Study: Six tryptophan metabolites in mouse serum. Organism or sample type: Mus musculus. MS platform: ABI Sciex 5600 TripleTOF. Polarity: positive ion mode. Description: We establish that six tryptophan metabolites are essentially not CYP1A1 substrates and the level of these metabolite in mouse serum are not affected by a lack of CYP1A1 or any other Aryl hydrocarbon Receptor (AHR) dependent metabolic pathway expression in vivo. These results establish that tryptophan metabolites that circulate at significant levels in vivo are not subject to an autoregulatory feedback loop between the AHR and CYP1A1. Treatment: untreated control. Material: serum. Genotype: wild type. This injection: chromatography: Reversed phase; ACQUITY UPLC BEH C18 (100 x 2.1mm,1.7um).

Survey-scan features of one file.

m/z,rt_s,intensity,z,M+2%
155.0687,240,3.3e2,-,-
190.9325,240,3.0e2,-,-
194.1183,240,2.6e2,-,-
156.9659,240,2.4e2,-,-
525.3643,240,2.2e2,-,-
136.0750,250,2.1e2,-,-
110.9600,250,7.5e1,-,-
123.9645,250,7.1e1,-,-
197.1292,252,1.6e3,-,-
247.1304,252,1.2e3,-,-
271.1170,252,2.9e2,-,-
299.1507,252,2.6e2,-,-
275.1109,252,2.2e2,-,-
370.1222,252,1.9e2,-,-
583.4064,252,1.7e2,-,-
239.0909,254,1.9e3,-,-
199.0959,254,1.3e3,1,-
357.1871,254,4.1e2,-,-
239.1504,254,4.0e2,-,-
351.2389,254,3.2e2,-,-
225.0741,254,2.3e2,-,-
418.2509,254,2.2e2,-,-
163.0771,254,2.0e2,-,-
128.9715,254,2.0e2,-,-
289.2045,254,1.6e2,-,-
368.2713,254,1.5e2,-,-
245.1000,254,1.4e2,-,-
251.1845,254,1.2e2,-,-
136.9254,254,1.1e2,-,-
187.9240,254,9.8e1,-,-
80.0496,254,9.0e1,-,-
62.0235,254,7.9e1,-,-
156.0435,254,7.4e1,-,-
547.5842,257,1.5e2,-,-
272.1560,257,1.3e2,-,-
177.9493,257,9.1e1,-,-
100.9565,257,5.4e1,-,-
199.0583,259,5.3e2,-,-
509.1354,259,4.3e2,-,-
318.1673,259,4.2e2,-,-
308.0911,259,4.2e2,-,-
180.0635,259,3.1e2,-,-
190.0500,261,1.5e3,-,-
229.1191,261,4.5e2,-,-
218.9704,261,4.4e2,-,-
316.1845,261,1.5e2,-,-
275.1629,261,1.4e2,-,-
547.3492,261,1.2e2,-,-
231.1208,264,1.5e3,-,-
441.2251,264,1.4e3,-,-
187.0963,264,1.3e3,-,-
181.0848,264,3.6e2,-,-
313.1424,264,3.4e2,-,-
144.0646,264,3.3e2,-,-
269.9528,264,2.9e2,-,-
124.0852,264,2.7e2,-,-
295.0034,264,2.5e2,-,-
386.1498,264,2.4e2,-,-
327.1791,264,2.1e2,-,-
279.1813,264,2.1e2,-,-
503.3219,264,2.0e2,-,-
341.0966,264,1.9e2,-,-
139.0755,264,1.9e2,-,-
542.3922,264,1.8e2,-,-
185.9241,264,1.4e2,-,-
201.0751,264,1.3e2,-,-
385.2204,264,1.2e2,-,-
255.0847,264,9.4e1,-,-
281.1140,266,1.4e3,-,-
197.1288,266,3.7e2,-,-
313.9068,266,3.0e2,-,-
338.2259,266,3.0e2,-,-
473.2750,266,2.8e2,-,-
569.3920,266,2.6e2,-,-
257.0995,266,2.5e2,-,-
133.9275,266,2.2e2,-,-
374.2251,266,2.1e2,-,-
511.3482,266,2.0e2,-,-
301.1316,266,1.9e2,-,-
393.2985,266,1.6e2,-,-
214.1145,266,1.6e2,-,-
429.2478,266,1.4e2,-,-
184.0585,266,1.3e2,-,-
108.9622,266,9.2e1,-,-
131.9671,266,9.0e1,-,-
402.2145,269,1.6e3,-,-
137.0593,269,9.0e2,-,-
155.0701,269,8.5e2,-,-
426.2002,269,7.1e2,-,-
435.1301,269,5.9e2,-,-
114.0906,269,5.3e2,-,-
81.0692,269,1.7e2,-,-
245.0968,269,1.6e2,-,-
173.0809,271,1.8e3,-,-
359.1319,271,8.1e2,1,-
319.1399,271,7.4e2,-,-
299.0459,271,4.9e2,-,-
201.1106,271,3.2e2,-,-
182.0795,273,7.1e2,-,-
293.1957,273,3.1e2,-,-
187.9234,273,9.1e1,-,-
183.0997,276,3.9e2,-,-
409.2813,276,3.4e2,-,-
345.1852,276,1.7e2,-,-
172.9569,276,1.1e2,-,-
171.1007,276,1.1e2,-,-
299.1117,276,8.9e1,-,-
365.0854,278,1.4e3,1,-
211.0947,278,7.7e2,-,-
279.0951,278,3.6e2,-,-
329.1599,278,3.3e2,-,-
236.9401,278,3.1e2,-,-
307.5858,278,2.7e2,-,-
233.0776,278,2.4e2,-,-
121.0648,278,2.1e2,-,-
355.0722,278,1.9e2,-,-
137.9638,278,1.8e2,-,-
533.3300,278,1.8e2,-,-
193.0826,278,1.5e2,-,-
414.2706,278,1.4e2,-,-
153.0538,278,1.2e2,-,-
470.3315,278,1.2e2,-,-
138.9739,278,9.8e1,-,-
119.0870,278,8.4e1,-,-
134.0599,283,1.6e3,-,-
257.9814,283,1.5e3,1,-
390.1890,283,1.5e3,-,-
308.9637,283,1.3e3,-,-
232.9776,283,1.2e3,1,-
292.9916,283,1.1e3,-,-
132.0441,283,1.0e3,-,-
277.0139,283,6.6e2,-,-
287.0806,283,5.0e2,-,-
133.0515,283,3.6e2,-,-
318.0398,283,3.5e2,-,-
214.0173,283,3.3e2,-,-
55.0073,283,2.7e2,-,-
247.0872,283,2.5e2,-,-
349.9919,283,2.1e2,-,-
261.1317,283,9.2e1,-,-
325.0926,285,4.2e2,-,-
533.0379,285,1.3e2,-,-
156.0411,285,8.6e1,-,-
496.3420,288,2.0e2,-,-
511.0545,288,2.0e2,-,-
258.8870,288,1.7e2,-,-
439.1051,288,1.7e2,-,-
223.0960,288,1.5e2,-,-
368.2716,288,1.4e2,-,-
319.9525,288,1.1e2,-,-
377.1490,290,2.1e3,1,-
215.0190,290,2.8e2,-,-
130.1588,290,2.7e2,-,-
155.1060,290,2.7e2,-,-
197.1261,290,2.6e2,-,-
348.0734,290,2.3e2,-,-
520.3436,290,2.1e2,-,-
184.0598,290,2.1e2,-,-
115.0753,292,4.0e2,-,-
287.1456,292,2.6e2,-,-
195.1013,292,2.6e2,-,-
149.0241,292,2.3e2,-,-
415.2322,292,2.2e2,-,-
161.0965,292,1.6e2,-,-
137.0961,292,1.3e2,-,-
294.8650,292,1.1e2,-,-
213.1110,295,1.3e3,-,-
253.1060,295,1.1e3,1,-
327.1424,295,1.9e2,-,-
569.3908,295,1.7e2,-,-
388.2421,295,9.5e1,-,-
175.0341,297,2.6e2,-,-
263.1404,297,2.2e2,-,-
290.9937,297,2.2e2,-,-
372.1042,297,2.1e2,-,-
211.0950,299,8.8e2,-,-
268.1536,299,4.0e2,-,-
153.0916,299,3.4e2,-,-
383.9603,299,1.2e2,-,-
257.1012,302,1.5e3,-,-
445.2816,302,2.7e2,-,-
185.1154,302,2.6e2,-,-
426.3141,302,2.4e2,-,-
126.9677,302,2.1e2,-,-
184.9860,302,2.0e2,-,-
128.9704,302,1.9e2,-,-
171.9933,302,1.8e2,-,-
145.9547,302,1.7e2,-,-
289.1260,302,1.5e2,-,-
82.0134,302,1.3e2,-,-
272.1557,302,1.2e2,-,-
349.1849,304,2.1e3,-,-
217.1080,304,1.2e3,-,-
459.2489,304,6.1e2,-,-
332.2171,304,4.6e2,-,-
276.1270,307,7.5e2,-,-
396.2654,307,1.4e2,-,-
357.1920,309,2.3e2,-,-
358.1997,309,2.0e2,-,-
605.3859,309,1.5e2,-,-
155.0027,309,1.1e2,-,-
245.1364,311,1.1e3,-,-
413.2677,311,4.1e2,-,-
251.1857,311,4.0e2,-,-
207.0630,311,3.5e2,-,-
213.0731,311,3.2e2,-,-
215.0885,311,3.0e2,-,-
126.9644,311,2.4e2,-,-
344.1819,311,2.3e2,-,-
258.1385,311,1.9e2,-,-
124.0869,311,1.7e2,-,-
390.2553,311,1.7e2,-,-
195.9130,311,1.5e2,-,-
429.2496,311,1.5e2,-,-
302.1674,311,1.5e2,-,-
225.1105,311,1.4e2,-,-
73.9445,311,1.3e2,-,-
221.1545,311,1.1e2,-,-
193.9278,311,1.0e2,-,-
123.9634,311,1.0e2,-,-
91.0137,311,8.6e1,-,-
141.0909,314,3.9e2,-,-
338.2207,316,1.5e2,-,-
100.9560,316,9.7e1,-,-
62.0241,316,6.8e1,-,-
311.1230,318,1.6e3,-,-
360.2394,318,8.1e2,-,-
299.0466,318,7.2e2,-,-
175.0344,318,3.7e2,-,-
300.0513,318,2.9e2,-,-
101.0596,318,2.2e2,-,-
315.1399,318,2.2e2,-,-
279.1810,318,1.5e2,-,-
153.0527,318,1.2e2,-,-
372.1020,318,1.0e2,-,-
155.1073,318,8.5e1,-,-
208.9442,321,2.7e2,-,-
483.3558,321,2.5e2,-,-
114.9707,321,2.3e2,-,-
541.3961,321,2.0e2,-,-
187.9236,321,1.9e2,-,-
365.1426,321,1.7e2,-,-
563.3795,321,1.5e2,-,-
80.0497,321,1.1e2,-,-
108.0812,321,7.7e1,-,-
432.1031,323,1.8e3,-,-
241.1055,323,1.6e3,-,-
188.0740,323,1.3e3,-,-
183.1013,323,4.7e2,-,-
255.0621,323,3.3e2,-,-
360.2117,323,2.9e2,-,-
355.0739,323,2.4e2,-,-
517.2997,323,2.1e2,-,-
330.1953,323,1.9e2,-,-
583.4092,323,1.9e2,-,-
362.2417,323,1.8e2,-,-
245.0799,323,1.7e2,-,-
454.3058,323,1.7e2,-,-
274.1698,323,1.6e2,-,-
345.1887,323,1.4e2,-,-
542.3968,323,1.4e2,-,-
204.0947,323,1.3e2,-,-
241.8871,323,1.1e2,-,-
473.2755,323,9.5e1,-,-
368.2715,323,9.3e1,-,-
110.9603,323,9.2e1,-,-
112.0066,323,8.5e1,-,-
185.9231,323,7.9e1,-,-
125.0946,323,7.0e1,-,-
124.9648,328,3.2e2,-,-
569.3925,328,1.7e2,-,-
373.1034,328,9.5e1,-,-
90.5069,328,7.7e1,-,-
321.1680,330,6.5e2,-,-
346.1996,330,4.7e2,-,-
225.1135,330,2.3e2,-,-
209.1150,330,1.0e2,-,-
161.0957,330,7.8e1,-,-
283.1159,333,7.3e2,-,-
91.0541,333,3.3e2,-,-
148.0392,333,2.8e2,-,-
378.1693,333,2.7e2,-,-
533.3346,333,1.8e2,-,-
459.2577,333,1.8e2,-,-
429.2444,333,1.7e2,-,-
229.1032,333,1.6e2,-,-
416.2308,335,5.2e2,-,-
453.3086,335,4.4e2,-,-
188.0995,335,4.3e2,-,-
505.3345,335,3.0e2,-,-
53.8438,335,2.4e2,-,-
83.9966,335,1.9e2,-,-
371.1332,335,1.9e2,-,-
82.0140,335,1.7e2,-,-
390.2585,335,1.1e2,-,-
300.1508,335,1.1e2,-,-
169.0864,337,2.0e3,-,-
271.1154,337,1.8e3,-,-
258.0196,337,1.6e3,-,-
187.0972,337,1.6e3,-,-
141.0909,337,1.4e3,-,-
151.0753,337,1.4e3,-,-
415.2302,337,2.6e2,-,-
385.2202,337,2.2e2,-,-
503.3260,337,2.1e2,-,-
374.2253,337,1.9e2,-,-
327.1792,337,1.8e2,-,-
484.3541,337,1.6e2,-,-
205.0884,337,1.3e2,-,-
303.8850,337,1.2e2,-,-
258.8867,337,1.2e2,-,-
289.1633,340,7.0e2,-,-
771.2966,340,5.7e2,2,-
332.2161,340,3.2e2,-,-
393.2977,340,2.5e2,-,-
822.2624,340,2.5e2,-,-
387.2028,340,2.4e2,-,-
126.9640,340,2.2e2,-,-
223.0948,340,1.8e2,-,-
183.0628,340,1.7e2,-,-
527.0514,342,2.2e2,-,-
433.1147,345,2.0e3,-,-
227.1280,345,1.7e3,1,-
297.1430,345,2.5e2,-,-
563.2392,347,6.9e2,-,-
267.1210,347,3.0e2,-,-
547.3479,347,2.6e2,-,-
175.0732,349,1.6e3,-,-
153.0908,349,1.3e3,-,-
489.3085,349,6.6e2,-,-
387.2355,349,6.1e2,-,-
243.1212,349,6.1e2,-,-
367.2708,349,5.5e2,-,-
395.2658,349,5.4e2,-,-
159.9636,349,4.3e2,-,-
84.9593,349,4.2e2,-,-
392.2916,349,3.8e2,-,-
255.0608,349,3.2e2,-,-
61.0080,349,3.0e2,-,-
131.9677,349,3.0e2,-,-
316.1804,349,1.9e2,-,-
227.0904,352,1.9e3,-,-
207.1006,352,1.4e2,-,-
139.1109,352,1.3e2,-,-
771.8528,354,1.9e3,-,-
781.3387,354,1.4e3,-,-
225.1103,356,8.5e2,-,-
167.1069,356,3.4e2,-,-
512.3490,356,1.1e2,-,-
73.9443,356,6.9e1,-,-
155.0018,356,6.7e1,-,-
357.1903,359,4.2e2,-,-
484.3573,359,3.3e2,-,-
98.9845,359,2.4e2,-,-
102.0913,359,2.1e2,-,-
137.9657,359,2.0e2,-,-
195.9114,359,1.7e2,-,-
80.0493,359,1.6e2,-,-
429.2513,359,1.2e2,-,-
91.0136,359,1.2e2,-,-
132.1022,361,6.5e2,-,-
307.0826,364,1.0e3,1,-
707.4149,364,3.4e2,-,-
169.0859,364,2.6e2,-,-
191.0680,364,1.6e2,-,-
151.0758,366,1.1e3,-,-
183.1020,366,1.0e3,-,-
123.0805,366,5.6e2,-,-
129.0910,366,4.8e2,-,-
239.0916,366,4.2e2,-,-
259.1527,366,3.2e2,-,-
181.0847,366,3.1e2,-,-
333.1896,368,5.9e2,-,-
341.1223,368,4.9e2,-,-
319.1400,368,4.9e2,-,-
275.1633,368,3.8e2,-,-
216.1266,368,2.6e2,-,-
327.1793,368,2.4e2,-,-
372.1051,368,1.3e2,-,-
260.1863,371,1.2e3,-,-
255.1220,371,8.6e2,-,-
503.3212,371,4.8e2,-,-
179.1058,371,4.3e2,-,-
195.9140,371,3.3e2,-,-
221.1531,371,3.1e2,-,-
313.9066,371,2.8e2,-,-
257.1008,371,2.6e2,-,-
426.3122,371,2.5e2,-,-
517.2995,371,2.5e2,-,-
69.0119,371,2.0e2,-,-
393.2121,371,1.8e2,-,-
128.9702,371,1.7e2,-,-
299.1122,371,1.7e2,-,-
506.3444,371,1.4e2,-,-
125.9633,371,1.4e2,-,-
146.0598,371,1.3e2,-,-
352.2390,371,1.3e2,-,-
286.1368,371,1.2e2,-,-
171.1007,371,1.2e2,-,-
82.0132,371,1.2e2,-,-
